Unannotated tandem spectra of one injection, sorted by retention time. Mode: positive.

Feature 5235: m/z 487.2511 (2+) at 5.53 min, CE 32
70.0652 5
72.0809 44
84.0444 2
87.0555 4
88.0394 12
102.0551 3
112.0871 4
115.0867 3
127.0868 13
141.1023 19
169.0972 18
171.1489 3
183.1132 4
186.1239 100
187.1288 6
201.1235 9
211.1084 2
214.1185 33
215.1226 2
229.1180 8
239.1501 5
241.1302 3
259.0924 4
287.1360 2
313.1873 5
380.6953 2
416.1756 5
433.2036 4
532.2732 18
533.2775 3
643.3074 2
661.3153 18
662.3160 4
760.3845 39
761.3858 12
869.4422 4

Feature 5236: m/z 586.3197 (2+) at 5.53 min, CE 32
84.0445 6
84.0809 27
86.0963 2
102.0551 6
129.1023 83
130.0500 10
130.1060 4
147.0766 12
170.0434 2
171.1132 3
185.1651 2
186.1237 15
199.0718 2
217.0820 5
234.1082 12
240.1344 11
257.1601 5
344.1942 3
362.2073 2
415.7579 3
419.2252 6
443.2596 2
470.2194 2
490.2616 11
555.3146 2
565.2999 6
577.3105 3
577.8115 3
583.3074 10
584.3179 2
586.3201 100
589.3308 7
654.3722 3
682.3785 5
702.4044 3
938.5421 2

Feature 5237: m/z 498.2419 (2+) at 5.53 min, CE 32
70.0655 1
72.0809 6
84.0443 1
87.0554 1
102.0549 1
112.0875 1
115.0865 1
124.5490 1
127.0866 1
141.1022 2
169.0975 2
186.1238 11
201.1234 1
214.1187 6
229.1180 1
239.1502 1
313.1870 1
360.1926 1
369.1992 3
410.7200 1
416.1826 1
424.7169 1
425.2069 1
433.7206 11
434.2221 4
436.2144 1
464.2204 1
489.2353 1
489.7300 3
490.2281 1
498.2422 100
532.2727 1
765.3412 1
844.4613 1
973.4998 3
974.4980 1

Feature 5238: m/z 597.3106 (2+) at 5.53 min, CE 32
84.0444 4
84.0808 8
101.0707 1
102.0547 4
110.0714 3
129.1022 21
130.0500 4
140.0710 1
147.0769 4
201.1232 1
234.1079 2
240.1355 4
256.0902 2
378.2122 2
384.1858 1
441.2069 2
483.2542 1
491.2913 2
508.3188 1
512.2444 5
524.2757 1
565.2975 2
566.2980 2
583.3057 2
588.3052 3
588.8006 3
589.3019 2
597.3112 100
611.3132 6
619.3910 1
679.3800 1
724.3975 7
725.3961 1
849.4418 1
852.4885 1
960.5047 2

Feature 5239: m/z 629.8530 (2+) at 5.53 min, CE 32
101.0706 3
102.0551 6
129.0688 10
129.1022 61
130.0498 9
147.0767 11
169.1339 3
185.1634 3
186.1236 14
196.1443 15
197.1279 12
214.1550 17
217.0817 5
224.1374 6
234.1086 15
240.1343 13
242.1482 4
258.1448 3
297.1563 3
353.1838 4
371.2090 3
419.2243 7
504.2985 4
547.8188 3
548.2751 8
556.8130 3
577.3411 3
595.3455 5
612.3464 5
620.8486 34
621.3432 51
621.8382 17
629.8537 100
647.3305 6
760.4216 4
1017.5654 3

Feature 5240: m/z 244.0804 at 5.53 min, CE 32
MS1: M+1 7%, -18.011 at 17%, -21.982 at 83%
84.0443 2
100.1122 1
164.9008 2
188.9312 1
198.1284 2
229.9274 2
244.0799 100

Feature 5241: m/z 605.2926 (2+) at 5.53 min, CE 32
84.0445 5
84.0809 6
101.0707 2
110.0712 3
129.1025 6
151.0870 3
240.1365 2
254.1335 3
262.6468 5
318.1804 6
318.6765 2
396.1928 3
411.1997 3
426.2216 2
434.7311 5
466.7329 5
467.2311 2
486.2331 3
488.2550 2
488.7432 8
489.2478 3
508.2491 2
519.2541 2
532.2622 2
541.2686 4
541.7688 2
574.2700 3
574.7702 3
581.7803 2
583.2797 11
583.7796 5
587.7778 3
596.2934 7
596.7825 13
597.2793 5
605.2947 100

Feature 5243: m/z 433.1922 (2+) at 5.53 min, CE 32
70.0653 100
71.0491 7
84.0442 12
88.0759 9
102.0551 6
108.2915 7
110.0710 5
112.0869 59
115.0867 13
130.0498 8
140.0819 27
148.0605 6
157.1086 32
175.1189 13
199.1077 25
206.0939 5
226.1196 15
227.1038 17
234.0871 6
241.0817 10
241.1298 86
252.1069 10
258.1550 10
259.0912 16
269.1261 14
286.1517 36
287.1349 50
304.1610 73
347.1662 5
374.1559 7
376.6505 8
416.1777 76
424.6809 10
427.2184 7
427.5490 5
614.3205 5

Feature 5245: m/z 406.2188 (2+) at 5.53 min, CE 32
72.0809 4
84.0449 2
84.0809 7
86.0965 37
88.0394 10
110.0715 62
111.0738 2
129.1026 7
130.0860 4
138.0913 3
141.1022 7
147.1130 7
156.0764 9
156.1024 7
159.0764 2
183.1131 8
184.0962 3
187.0712 2
201.1235 100
201.1557 2
202.1264 7
223.1548 2
229.1180 14
251.1516 5
266.1609 9
284.1721 13
344.1412 4
348.7053 7
397.2336 4
397.7060 2
406.2197 32
409.2218 2
437.2154 5
468.2931 6
583.3205 22
584.3179 5

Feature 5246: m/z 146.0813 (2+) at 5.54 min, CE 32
50.6933 19
70.7135 20
81.0338 31
82.0660 29
84.0445 24
84.9601 24
85.0285 23
86.0598 45
87.0449 34
100.0476 47
100.0768 35
100.1122 88
102.0554 39
110.0605 40
111.0444 47
118.0653 100
128.0708 44
129.0547 28
146.0821 95

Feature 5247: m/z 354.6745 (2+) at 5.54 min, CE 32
72.0812 5
84.0444 100
86.0964 11
101.0707 35
103.5538 4
110.0715 56
129.0663 29
129.1029 5
132.1019 10
138.0666 4
178.1334 10
197.1297 12
217.6105 6
223.1545 22
226.1210 5
240.0979 15
243.1335 21
251.1509 26
281.6409 12
290.1587 7
308.1681 10
337.1519 9
365.1921 9
434.2104 10
451.2359 6
452.2244 15
469.2518 14
580.2809 8

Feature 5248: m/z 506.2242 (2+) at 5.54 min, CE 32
70.0650 5
72.0809 14
84.0446 6
84.0808 7
86.0967 6
105.0664 7
110.0719 4
129.1029 14
130.0495 8
147.0766 9
185.1022 4
186.1238 6
216.0978 8
226.5939 6
239.1509 4
329.6477 5
338.1597 5
338.6540 21
339.1584 7
347.1657 74
347.6652 19
351.1354 6
359.1766 3
359.6621 8
368.1770 49
368.6763 19
377.1805 13
432.6959 11
433.1925 9
441.7025 21
442.2063 5
497.2169 14
497.7120 18
498.2136 4
506.2248 100
731.4020 4

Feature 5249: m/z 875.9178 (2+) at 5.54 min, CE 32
129.1030 3
138.0669 2
164.1184 8
192.1135 1
201.1248 2
209.1398 18
210.1426 2
237.1351 9
253.0929 4
268.1773 1
290.1646 1
334.1504 5
352.1626 5
694.3156 4
757.8479 2
758.3544 1
759.3672 1
802.8871 1
805.4307 6
806.4263 2
807.3879 2
858.4212 1
866.9138 4
867.4224 6
867.9044 4
875.9110 100
920.4516 2
946.3839 2
1057.5240 8
1058.5476 3
1172.5377 1
1286.5648 2
1287.5946 1
1399.6331 2
1514.6564 4
1515.6517 2

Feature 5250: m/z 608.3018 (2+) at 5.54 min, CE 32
84.0439 5
84.0807 5
86.0963 3
101.0701 2
110.0713 7
129.0660 12
129.1018 12
129.1212 2
151.0872 2
183.1122 3
222.1228 2
234.1095 4
240.1376 3
241.0851 2
506.2284 2
511.7076 5
512.2133 3
544.2656 2
567.2739 4
576.2917 3
576.7857 3
577.2689 3
577.7827 2
581.2709 2
586.2997 2
589.2908 3
589.7878 3
590.2726 5
590.7811 4
598.3005 15
598.7967 9
599.2770 9
599.7692 9
608.2986 100
764.6288 2
1193.6143 6

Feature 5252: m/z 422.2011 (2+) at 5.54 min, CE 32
70.0289 17
70.0652 100
86.0963 5
87.0552 34
88.0396 16
110.0711 7
112.0873 6
115.0867 4
167.0442 8
168.0281 4
185.0551 23
229.1553 34
230.1610 4
255.1073 7
272.1354 7
309.1393 3
325.6400 4
341.1541 4
342.1756 4
358.1846 4
384.1660 4
386.1739 6
399.1972 8
399.6969 5
413.1978 3
413.6927 5
422.2003 13
499.2990 5
501.2095 5
556.2085 7
581.1942 12
598.2257 10
614.3231 18
615.2550 13
729.3367 7
739.3226 4

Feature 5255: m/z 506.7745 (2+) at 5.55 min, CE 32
72.0809 16
84.0444 6
84.0807 5
86.0963 5
105.0661 5
110.0713 14
112.0873 6
129.1022 6
147.0763 5
185.1035 6
186.1241 8
226.5961 8
239.1497 5
329.6463 5
338.1605 9
338.6528 28
339.1539 10
347.1659 100
347.6660 39
348.1691 7
351.1357 8
359.6643 13
368.1770 79
368.6765 31
369.1662 7
377.1808 18
377.6854 7
424.1932 5
432.6986 18
433.1944 11
441.7026 32
442.2019 12
480.1852 5
497.2201 22
497.7158 23
498.2126 9

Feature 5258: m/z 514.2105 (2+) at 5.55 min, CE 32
72.0810 22
83.0608 5
84.0804 5
86.0964 11
87.0550 4
93.0444 4
110.0714 100
111.0750 19
112.0882 5
141.1012 5
164.1181 8
169.0981 5
186.1234 16
201.1224 7
209.1401 19
210.1420 7
214.1178 4
237.1329 8
238.1363 4
376.1646 9
376.6620 4
379.1075 4
422.7165 4
440.6858 8
449.6844 5
462.2071 18
462.7032 7
470.8865 13
505.2045 10
505.7014 6
507.5816 9
507.9136 5
514.2092 35
651.3112 4
651.8083 6
701.3534 6

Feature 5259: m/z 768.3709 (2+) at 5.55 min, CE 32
110.0713 43
138.0662 3
164.1182 11
175.1194 2
192.1144 2
201.1233 2
209.1396 26
210.1428 1
237.1343 13
253.0926 4
334.1504 5
352.1607 5
462.2444 3
465.2518 1
590.3402 6
650.3103 2
694.3137 3
695.3152 2
699.8410 2
704.3265 5
704.8234 2
705.3623 2
714.3353 2
759.3712 7
759.8589 5
760.3408 1
768.3743 100
842.4272 6
843.4246 2
946.3975 2
1071.4918 2
1171.5205 2
1184.5911 2
1299.6024 7
1300.6171 2
1398.6805 1

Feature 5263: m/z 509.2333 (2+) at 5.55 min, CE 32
72.0809 18
84.0437 3
86.0959 4
87.0556 17
127.0865 3
141.1022 4
152.0316 3
169.0980 4
186.1240 13
214.1183 5
350.1622 3
370.6754 3
371.1796 10
380.1901 5
435.7065 8
436.2146 6
444.7115 18
445.2088 5
464.2061 4
473.1924 3
477.2087 3
482.1937 14
482.6931 8
490.2341 3
490.7007 8
491.1982 36
491.7007 17
492.1973 3
499.2318 9
499.7258 4
500.2117 13
500.7172 11
509.2333 100
677.3571 10
719.3727 8
995.4716 3

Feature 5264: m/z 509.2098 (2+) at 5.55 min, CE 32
72.0808 43
84.0443 9
86.0965 8
87.0555 54
110.0711 8
127.0860 9
129.1026 8
141.1022 12
152.0317 8
168.1118 7
169.0960 7
186.1241 36
214.1194 12
349.6653 8
371.1832 26
380.1856 11
435.7041 21
436.2096 21
444.7132 50
445.2094 14
464.2098 12
473.1866 10
482.1938 47
482.6964 26
490.2296 9
490.7049 21
491.1980 100
491.7004 47
499.2302 33
499.7245 15
500.2136 37
500.7231 20
677.3590 32
678.3625 7
719.3909 19
995.4646 8

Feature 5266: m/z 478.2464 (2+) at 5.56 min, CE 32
70.0651 14
72.0809 100
84.0444 9
88.0395 36
102.0550 10
112.0869 14
115.0868 9
127.0867 18
141.1023 22
168.1132 33
169.0967 25
183.1124 12
186.1239 70
187.1069 44
196.1075 19
197.0932 9
201.1239 16
209.1295 12
214.1188 23
215.1007 12
229.1193 9
239.1511 9
268.1664 10
371.6889 8
385.6876 9
433.2054 9
435.2216 61
478.2433 33
514.2609 14
532.2761 22
643.3086 36
661.3129 23
724.3581 24
742.3708 25
760.3751 11
869.4385 10

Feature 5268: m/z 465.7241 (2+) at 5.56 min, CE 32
70.0657 3
72.0813 4
83.0603 4
84.0462 3
100.8928 3
107.7167 3
110.0715 100
111.0742 3
135.2360 3
138.0672 6
164.1173 16
209.1396 29
210.1427 3
236.1498 6
237.1334 23
241.7482 3
290.1612 6
334.1535 30
350.1113 5
352.1614 37
353.1643 4
437.2515 15
465.7271 5

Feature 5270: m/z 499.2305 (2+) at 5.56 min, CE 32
70.0655 8
72.0810 55
87.0550 10
88.0387 8
102.0552 15
112.0864 10
124.6755 12
124.6947 10
127.0865 12
141.1024 19
169.0975 20
186.1241 91
187.1276 21
201.1229 10
214.1183 49
215.1221 13
229.1194 10
239.1497 12
251.1379 8
313.1828 13
360.6866 8
369.1945 7
369.7008 23
425.2164 15
425.7098 14
433.7225 18
434.2218 100
434.7208 30
481.7098 8
489.7339 11
490.2298 53
490.7271 23
532.2664 15
766.3349 10
845.4532 12
974.5107 31

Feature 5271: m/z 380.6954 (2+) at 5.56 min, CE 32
55.0547 9
69.0702 4
70.0654 7
72.0809 100
84.0445 4
84.0809 8
86.0966 15
88.0394 6
102.0548 8
110.0714 51
111.0743 3
112.0874 6
115.0867 5
130.0666 9
159.0931 4
164.1190 5
183.1135 8
201.1233 34
202.1270 3
209.1397 11
211.1078 3
229.1185 16
237.1350 6
239.1515 6
241.1314 4
259.0927 3
304.1056 3
334.1508 4
352.1606 5
380.6906 9
385.2188 3
416.1740 4
433.2056 4
532.2735 27
533.2790 5
661.3170 11

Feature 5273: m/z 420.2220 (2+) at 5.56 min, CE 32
60.0446 8
70.0654 7
72.0808 37
83.0608 8
84.0444 48
84.0807 23
86.0965 47
101.0709 22
102.0548 8
110.0713 100
111.0753 7
129.0680 17
129.1021 40
130.0661 33
132.1019 14
164.1180 6
170.0597 9
186.1224 17
196.1440 8
197.1303 17
209.1402 9
223.1555 17
240.1372 6
242.1499 9
243.1349 15
251.1492 23
281.6399 14
290.1629 6
414.2330 22
414.5659 16
434.2140 10
452.2253 15
469.2416 7
522.2481 7
548.2648 6
580.2771 7

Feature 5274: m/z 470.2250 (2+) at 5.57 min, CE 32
70.0653 11
72.0809 25
84.0443 11
84.0807 6
86.0964 11
93.0446 5
102.0545 7
110.0714 100
111.0741 5
112.0871 8
115.0864 5
129.1018 8
152.0706 9
164.1180 6
175.1197 8
183.1128 5
197.0914 7
201.1236 12
205.1344 8
209.1393 16
237.1353 8
251.1388 20
253.0917 7
261.1249 12
279.1339 45
280.1371 5
406.1844 4
461.2238 7
461.7152 6
462.2518 7
470.2241 98
532.2743 11
577.2642 5
586.2600 7
661.3141 29
662.3179 6

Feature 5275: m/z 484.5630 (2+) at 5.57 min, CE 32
70.0652 17
72.0807 9
84.0439 26
84.0807 27
86.0967 16
88.0394 6
101.0704 11
110.0714 100
112.0869 6
115.0863 8
129.1025 16
130.0648 8
156.0775 44
165.0706 6
169.0604 8
191.0916 8
199.4466 6
216.3675 7
225.1019 8
235.0827 14
263.0778 15
302.7862 7
378.1048 7
420.1754 15
453.2200 7
461.7056 7
462.2267 21
475.2409 33
475.7279 29
478.2457 11
478.5747 7
590.3358 9

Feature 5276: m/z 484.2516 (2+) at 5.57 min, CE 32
70.0654 15
72.0812 22
84.0447 26
84.0810 37
86.0967 28
101.0720 15
110.0711 100
115.0874 11
117.0667 7
120.2214 6
129.1026 23
130.0674 9
156.0773 45
169.0611 7
191.0941 8
201.1254 9
219.0867 7
235.0840 12
263.0797 14
269.1625 9
346.1465 7
359.9625 6
378.1085 9
388.6544 7
420.1790 10
462.2354 18
462.7289 7
475.2381 32
475.7391 19
478.2532 9
590.3311 8
629.3347 9

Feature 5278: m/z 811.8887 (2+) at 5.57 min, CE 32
129.1026 3
138.0666 3
164.1182 11
192.1133 2
201.1244 2
209.1398 25
210.1445 2
237.1345 13
253.0930 4
290.1603 1
334.1515 5
352.1614 6
465.2507 2
491.2961 1
572.3323 1
677.3737 8
678.3711 2
693.8386 2
694.3193 5
695.3124 1
743.3566 1
759.3718 4
759.8656 3
792.4052 2
802.8857 4
803.3824 6
803.8817 3
811.8818 100
929.4580 8
930.4622 3
946.3972 2
1158.5417 2
1271.6093 2
1272.6073 1
1386.6200 6
1387.6138 4

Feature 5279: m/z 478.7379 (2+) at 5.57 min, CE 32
70.0653 15
72.0809 100
84.0445 11
84.0810 10
88.0394 35
102.0550 11
110.0715 43
112.0871 12
127.0868 13
141.1024 17
156.0768 16
168.1129 23
169.0968 18
183.1134 11
186.1237 47
187.1075 46
196.1078 11
201.1223 11
209.1288 16
214.1177 15
215.1031 14
253.0936 17
371.1809 11
421.7171 12
435.2222 60
435.7227 21
470.2283 19
478.7372 33
514.2613 12
532.2728 18
643.3066 27
661.3148 24
724.3653 20
742.3760 20
760.3721 9
869.4524 11

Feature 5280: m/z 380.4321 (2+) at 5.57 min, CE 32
55.0547 6
69.0699 9
70.0652 9
72.0809 75
83.0602 5
84.0446 6
84.0809 14
86.0966 23
88.0397 9
102.0550 6
110.0715 100
111.0745 4
112.0872 6
115.0865 5
129.1027 5
130.0664 19
159.0916 5
164.1189 9
166.0620 4
176.0825 17
183.1143 6
201.1237 27
204.0769 6
209.1402 17
221.1039 51
229.1204 11
237.1326 10
239.1524 4
249.0985 59
267.1086 4
304.1071 5
334.1505 8
352.1594 8
380.4283 10
532.2723 23
661.3174 10

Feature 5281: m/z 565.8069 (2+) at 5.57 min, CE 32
84.0446 9
84.0808 33
86.0964 6
102.0551 5
110.0725 4
110.0966 11
129.1024 100
130.0501 12
147.0764 15
155.1178 9
185.0921 14
186.1241 25
213.0874 7
217.0815 6
229.1183 12
234.1085 16
240.1362 4
257.1126 7
257.1630 6
341.1774 5
344.1928 4
385.2085 6
415.7569 5
419.2255 9
428.7691 5
436.2532 4
454.2667 9
490.2623 15
498.2916 7
521.7988 59
522.2982 25
543.8115 73
544.3128 33
589.3309 13
597.3643 4
702.4145 9

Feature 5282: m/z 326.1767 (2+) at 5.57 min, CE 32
51.9473 3
56.0499 8
70.0653 41
74.0604 5
80.8151 4
84.0445 60
86.0967 8
98.9828 5
100.0759 5
110.0715 100
111.0745 6
143.0813 4
147.6684 4
171.0745 6
187.1077 60
215.1025 6
251.1485 10
262.6435 4
275.6474 4
302.7899 6
306.1552 4
320.1695 6
324.1638 6
326.1804 17
338.1832 21
431.6222 4
524.2835 15

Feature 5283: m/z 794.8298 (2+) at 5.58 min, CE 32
110.0714 100
112.0873 10
129.1018 11
130.0661 14
164.1180 20
175.1203 10
209.1399 44
237.1343 23
308.0815 24
334.0914 41
352.1673 10
406.0827 25
418.2150 10
519.1661 9
529.2872 11
536.1860 26
546.3262 10
573.3217 10
590.3300 16
650.2393 12
688.2904 9
696.7849 9
722.2694 13
722.7832 9
748.2277 15
750.8143 13
751.3246 16
764.3051 19
772.8247 59
773.3173 47
773.8231 27
785.8372 14
786.3294 60
786.8155 35
842.4210 15
1000.2764 12

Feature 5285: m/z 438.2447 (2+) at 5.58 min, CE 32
70.0290 6
72.0810 15
84.0443 22
84.0808 9
86.0963 10
88.0394 28
90.0549 5
102.0547 6
105.0659 13
110.0715 100
111.0746 5
129.1024 15
130.0498 6
133.0606 17
195.0874 7
201.1247 5
209.1404 11
216.0982 10
221.1040 6
237.1343 7
249.0988 6
387.8591 8
393.8646 8
411.5332 8
412.1967 7
420.5280 7
426.2013 10
431.8760 9
470.2503 8
470.7503 6
525.7641 9
526.2642 6
534.7709 7
535.2696 5
590.2946 5
608.3420 7

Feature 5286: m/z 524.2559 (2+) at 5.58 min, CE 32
84.0445 29
84.0810 24
86.0965 44
101.0709 24
102.0554 7
110.0714 71
129.1023 38
147.0773 7
173.0916 8
185.1657 15
187.1436 51
188.1472 9
199.1454 9
201.1240 9
209.1301 23
213.1607 8
226.1214 7
227.1404 10
430.7181 8
445.7205 16
469.9790 9
470.2229 7
473.2001 11
487.2564 12
487.7570 11
493.2597 8
502.2623 100
502.7612 40
555.5875 8
555.9209 11
584.9341 8
585.2571 12
626.3008 14
626.6341 8
832.8718 7
833.3694 7

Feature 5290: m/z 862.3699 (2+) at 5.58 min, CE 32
129.1021 5
145.0608 2
186.0877 2
187.0703 3
195.0820 3
199.0701 1
216.0971 2
217.0819 3
256.1452 4
273.1188 2
274.1039 2
284.1400 2
306.1215 1
324.1353 2
338.1335 3
496.2176 2
509.2088 1
564.2226 1
600.7663 3
633.2800 5
661.2742 5
718.2946 2
742.3339 3
742.8145 1
809.8494 3
810.3510 2
847.3414 2
853.3749 3
853.8543 4
862.3627 100
961.3796 3
1032.4188 4
1049.4442 2
1063.4623 3
1160.5206 2
1200.5073 1

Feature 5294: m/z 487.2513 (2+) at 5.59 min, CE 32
72.0811 37
82.2878 5
88.0394 7
127.0872 10
141.1026 20
169.0976 17
186.1238 100
201.1255 8
214.1190 32
229.1174 7
241.1311 7
302.7678 7
387.7213 6
416.1699 7
433.2109 7
532.2720 18
661.3047 18
760.3821 54
761.3916 16

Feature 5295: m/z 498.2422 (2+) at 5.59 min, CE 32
70.0654 9
72.0809 84
73.0841 6
84.0445 41
84.0810 17
86.0965 61
87.0999 5
101.0712 17
102.0549 24
110.0715 31
129.1025 24
130.0499 16
140.0708 8
147.0769 13
185.0926 6
185.1652 30
186.1248 9
186.1672 5
203.1023 6
212.1016 6
213.1579 10
231.0978 8
433.7205 13
434.2208 5
498.2416 100
500.5851 6
500.9213 6
524.2629 15
524.5952 12
524.9292 6
557.2921 11
557.6212 7
564.0284 14
564.2827 8
750.3644 6
750.8699 6

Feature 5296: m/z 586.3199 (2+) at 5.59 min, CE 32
84.0446 15
84.0810 24
86.0961 13
101.0708 7
102.0551 5
105.0663 6
110.0715 41
129.0686 5
129.1024 73
130.0506 10
147.0774 11
156.0775 6
186.1245 16
187.1461 5
201.1258 10
216.0988 4
217.0806 4
234.1101 9
237.1321 4
240.1358 8
257.1628 4
344.1931 5
362.2051 4
419.2293 5
490.2672 12
541.7816 6
565.3000 6
567.9448 4
577.3096 6
577.8195 4
583.3105 9
586.3187 100
589.3411 7
710.0145 5
710.3470 4
831.4005 3

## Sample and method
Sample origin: Homo sapiens
Instrument: Thermo Q Exactive HF-X Orbitrap
Material: seminal plasma
Birth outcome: Not-live birth
Clinical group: normal semen quality
Sample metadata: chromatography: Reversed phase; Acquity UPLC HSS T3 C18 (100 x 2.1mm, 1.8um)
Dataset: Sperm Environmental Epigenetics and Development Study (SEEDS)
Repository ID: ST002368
